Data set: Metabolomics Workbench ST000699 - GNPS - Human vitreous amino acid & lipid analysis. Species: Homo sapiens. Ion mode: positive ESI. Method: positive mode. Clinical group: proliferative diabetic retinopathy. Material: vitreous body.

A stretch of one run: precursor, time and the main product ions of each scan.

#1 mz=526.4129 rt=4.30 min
- DOMINANT, above 50% of base peak: 177.0910 526.4141
- MAJOR, 15-50%: 327.1817
- MINOR, 4-15%: 133.0656
- TRACE, below 4%: 133.0843 413.2659 433.0844 491.4832 509.2264 509.3780 509.3950 509.4166 524.7254

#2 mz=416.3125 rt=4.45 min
- DOMINANT, above 50% of base peak: 399.2520 416.3170
- MAJOR, 15-50%: 135.0800 247.2076 287.1643 343.2243
- MINOR, 4-15%: 88.1119 107.0531 113.0955 129.0528 191.1378 191.1482 193.1211 199.0715 255.1903 299.1588 302.1451 303.1543 319.2840 336.3165 399.3175 399.3519
- TRACE, below 4%: 57.0729 71.0821 89.0622 95.0875 119.0879 127.1139 151.0924 205.0001 255.1594 311.9331 312.9272 329.9693 399.2786 399.3288

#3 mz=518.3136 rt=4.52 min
- DOMINANT, above 50% of base peak: 360.3243 518.3130
- MAJOR, 15-50%: 180.9779 328.2585 329.2608 355.2867 356.2867 357.2885
- MINOR, 4-15%: 181.0832 327.2575 355.2786 357.2260 357.2474 360.3490 421.3585 458.3022 501.3144
- TRACE, below 4%: 57.0739 89.0680 128.1185 327.2780 474.2469 483.3586

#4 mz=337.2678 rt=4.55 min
- DOMINANT, above 50% of base peak: 279.0986
- MAJOR, 15-50%: 59.0614 201.0435 214.9527 216.9443 337.2712
- MINOR, 4-15%: 98.9789 176.1462 186.9502 216.9538 217.0551 234.9574 256.9686 257.0003 277.0216 294.9486 307.0972 319.1883 320.1724
- TRACE, below 4%: 154.9244 172.9428 258.9623 274.9758 297.1037

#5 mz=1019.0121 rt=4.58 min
- DOMINANT, above 50% of base peak: 344.3506 681.6832
- MAJOR, 15-50%: 1019.0123
- MINOR, 4-15%: 627.2930 679.3675 679.4833 680.3519 681.3738
- TRACE, below 4%: 343.3500 628.2965 680.3824 680.6758 957.0372 977.0834

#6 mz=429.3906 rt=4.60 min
- DOMINANT, above 50% of base peak: 109.1024 393.3743 411.3845
- MAJOR, 15-50%: 127.1127
- MINOR, 4-15%: 67.0570 81.0721 267.2725 429.3952
- TRACE, below 4%: 55.0614 57.0726 166.9849 180.9948 196.9964 249.0616 285.2807 369.0031 383.3217 412.3943

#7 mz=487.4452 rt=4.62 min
- DOMINANT, above 50% of base peak: 59.0635 357.0505
- MAJOR, 15-50%: 88.1146 97.0771 315.0070 327.2475 339.0421 427.2606 470.2640
- MINOR, 4-15%: 59.0873 88.1214 297.0022 325.2377 326.2343 326.2538 329.2625 427.2430

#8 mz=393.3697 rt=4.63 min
- DOMINANT, above 50% of base peak: 149.0231 150.0268 151.0283
- MAJOR, 15-50%: 281.1713
- MINOR, 4-15%: 57.0743 71.0871 109.1024 167.0331 168.0372 169.0390 227.1777
- TRACE, below 4%: 67.0568 72.0923 83.0855 113.1296 113.1385 114.1397 122.0316 222.7982 222.9014 263.1627 279.1603 280.1618

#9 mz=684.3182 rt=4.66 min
- DOMINANT, above 50% of base peak: 643.2888
- MINOR, 4-15%: 661.3046
- TRACE, below 4%: 684.3190

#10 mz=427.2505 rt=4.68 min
- DOMINANT, above 50% of base peak: 427.2530
- MAJOR, 15-50%: 178.9983
- MINOR, 4-15%: 164.9857 194.9961 247.0618 261.0828 263.0605
- TRACE, below 4%: 162.9725 180.9787 192.9824 196.9796 197.0142 323.0177 329.1385

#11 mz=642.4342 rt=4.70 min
- DOMINANT, above 50% of base peak: 625.3214
- MAJOR, 15-50%: 569.2537
- MINOR, 4-15%: 457.1338 511.1833 512.1914 513.1959 568.2485 624.3177 625.4080
- TRACE, below 4%: 119.0859 223.0524 224.0560 272.2135 279.1164 280.1195 281.1153 282.1266 338.1866 385.2898 455.0993 456.1241 505.3409 509.1825 567.2728 623.3353 642.4336

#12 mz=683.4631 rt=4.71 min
- DOMINANT, above 50% of base peak: 623.3149
- MAJOR, 15-50%: 510.1862 511.1912 622.3140
- MINOR, 4-15%: 335.1781 566.2459 567.2566 621.3079 624.3210 683.4637
- TRACE, below 4%: 224.0517 271.2065 272.2092 273.2255 279.1222 280.1160 336.1764 337.1820 454.1379 455.1273 509.1828 563.2722 566.2699 586.6360 643.2949 643.3276 666.3544

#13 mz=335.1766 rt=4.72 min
- DOMINANT, above 50% of base peak: 335.1806
- MAJOR, 15-50%: 149.0245 223.0535 256.9687 271.2116 279.1119
- MINOR, 4-15%: 121.1013 159.0823 196.9679 214.9497 215.1422 243.1709 274.9724 283.1443

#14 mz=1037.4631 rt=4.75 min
- DOMINANT, above 50% of base peak: 621.3096 1037.4604
- MAJOR, 15-50%: 399.2585 417.1549 509.1855 643.3006
- MINOR, 4-15%: 335.1799 400.2574 565.2532 622.3151 734.2634 993.2682
- TRACE, below 4%: 557.3835 565.2682 643.3270

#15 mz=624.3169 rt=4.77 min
- DOMINANT, above 50% of base peak: 624.3187
- MAJOR, 15-50%: 512.1921 568.2562
- MINOR, 4-15%: 455.1343 511.1948 567.2496
- TRACE, below 4%: 215.1400 216.1463 223.0529 224.0568 225.0594 226.0601 242.0678 271.2080 272.2092 273.2138 274.2166 279.1104 280.1212 281.1183 282.1224 297.1253 298.1284 335.1806 336.1794 337.1848 338.1848 399.0693 400.0668 434.1608 435.1646 436.1642 454.1265 456.1289 510.1866 566.2475

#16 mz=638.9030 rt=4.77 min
- DOMINANT, above 50% of base peak: 509.1844 565.2471 621.3087
- MAJOR, 15-50%: 223.0524 279.1150 335.1779 453.1233 622.3200
- MINOR, 4-15%: 215.1433 271.2061 397.0611 433.1543 510.1890
- TRACE, below 4%: 159.0807 175.0152 193.0414 205.0417 213.1635 241.0625 241.1946 243.1749 297.1252 321.0290 377.0927 566.2518 619.3150 622.9415

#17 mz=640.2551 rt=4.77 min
- DOMINANT, above 50% of base peak: 623.3173
- MAJOR, 15-50%: 510.1893 511.1920 567.2551 622.3142
- MINOR, 4-15%: 454.1259 455.1293 566.2527
- TRACE, below 4%: 223.0520 224.0549 271.2063 272.2092 279.1154 280.1180 281.1206 335.1774 336.1807 337.1836 453.1248 509.1860 621.3185

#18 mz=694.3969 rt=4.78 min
- DOMINANT, above 50% of base peak: 694.4001
- MAJOR, 15-50%: 579.5385 621.3097
- MINOR, 4-15%: 74.0985
- TRACE, below 4%: 215.1382 223.0473 253.2550 279.1176 509.1811 509.2066 565.2402 579.9255 583.3326

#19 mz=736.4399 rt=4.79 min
- DOMINANT, above 50% of base peak: 736.4490
- MAJOR, 15-50%: 116.1443
- MINOR, 4-15%: 621.3115 623.3255 718.2971
- TRACE, below 4%: 74.0987 115.0873 116.1070 335.1798 622.2971 623.3044

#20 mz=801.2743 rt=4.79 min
- DOMINANT, above 50% of base peak: 643.2933 801.2791
- MINOR, 4-15%: 641.2261 719.2691 759.2708
- TRACE, below 4%: 643.8801 741.2399

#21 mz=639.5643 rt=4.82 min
- DOMINANT, above 50% of base peak: 622.3140
- MAJOR, 15-50%: 509.1875 510.1905 566.2526
- MINOR, 4-15%: 223.0530 271.2072 272.2108 279.1163 280.1196 335.1792 336.1828 453.1255 454.1293 565.2505 621.3127 623.9490
- TRACE, below 4%: 215.1441 216.1472 224.0561 241.0638 242.1997 397.0621 398.0658 433.1556 434.1595 620.3195 623.3636 623.5911 623.7358 624.1434 624.3276

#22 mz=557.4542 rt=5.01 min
- DOMINANT, above 50% of base peak: 557.4468
- MAJOR, 15-50%: 59.0632 413.2796 540.1752 540.4157
- MINOR, 4-15%: 89.0647 167.1481 318.9479 372.1016 374.1035 496.9542 497.2726 540.3753
- TRACE, below 4%: 88.1102 133.0850 167.0769 304.8868 327.2575 332.9306 339.1541 372.2323 374.1155 375.2227 413.2649 414.2646 414.9572 437.2865 496.9840 497.1870

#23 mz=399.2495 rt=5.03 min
- DOMINANT, above 50% of base peak: 338.9650
- MAJOR, 15-50%: 199.0694 256.9662 274.9799 299.1612
- MINOR, 4-15%: 98.9793 180.9737
- TRACE, below 4%: 59.0635 381.2851 381.3017

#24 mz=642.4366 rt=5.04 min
- DOMINANT, above 50% of base peak: 625.4077 642.4334
- MAJOR, 15-50%: 105.0721 625.3184
- MINOR, 4-15%: 105.0799 385.2888 505.3432 625.4444
- TRACE, below 4%: 129.0518 215.1029

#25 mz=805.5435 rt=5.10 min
- DOMINANT, above 50% of base peak: 414.2675 770.5140 788.5230 805.5504
- MAJOR, 15-50%: 219.1760 352.1860 413.2694 415.2766 732.4631
- MINOR, 4-15%: 334.1612 334.1854 352.2042 415.2559 552.3552 672.4493 714.4672 788.4716
- TRACE, below 4%: 414.3044 514.3001 665.3425

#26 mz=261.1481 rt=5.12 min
- DOMINANT, above 50% of base peak: 98.9759
- MAJOR, 15-50%: 99.9802 100.9730 116.9849 141.0023 158.9922 159.0041 159.0325 159.9995 201.0229
- MINOR, 4-15%: 139.9976 140.0031 160.0251 160.0353 177.0066 177.0395 200.0207 200.9839 219.0418 219.0899 220.0184
- TRACE, below 4%: 138.9776

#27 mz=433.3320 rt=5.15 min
- DOMINANT, above 50% of base peak: 433.3278
- MAJOR, 15-50%: 71.0872 149.0219 275.1689 416.2143
- MINOR, 4-15%: 57.0730 85.1040 119.0876 120.0855 127.1494 135.0797 141.1620 271.9450 289.1731 302.9485 307.1889 319.2775 351.2083 416.2628
- TRACE, below 4%: 71.0928 85.0997 260.9599 272.1505 303.0197 319.2952 342.3044 416.2485

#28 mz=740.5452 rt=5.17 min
- DOMINANT, above 50% of base peak: 740.5425
- MAJOR, 15-50%: 350.3414
- MINOR, 4-15%: 88.1136 723.4191

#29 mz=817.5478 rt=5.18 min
- DOMINANT, above 50% of base peak: 688.3965 817.5435
- MAJOR, 15-50%: 576.2720 632.3329 744.4585
- MINOR, 4-15%: 163.1117 219.1745 470.2252 800.5114
- TRACE, below 4%: 179.1056 184.0754 364.1889 526.2924 558.2595 582.3586

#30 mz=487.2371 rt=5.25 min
- DOMINANT, above 50% of base peak: 417.1575
- MAJOR, 15-50%: 487.2334
- MINOR, 4-15%: 147.0202 210.9903 229.0101 305.0387 314.9983 320.9098 357.0524 361.0900
- TRACE, below 4%: 83.0487 159.0202 165.0294 165.0390 215.0890 256.9547 296.9099 297.0011 331.0833 361.1078 364.9063 364.9508 373.0092 382.9736 387.1528 400.9559 404.9946
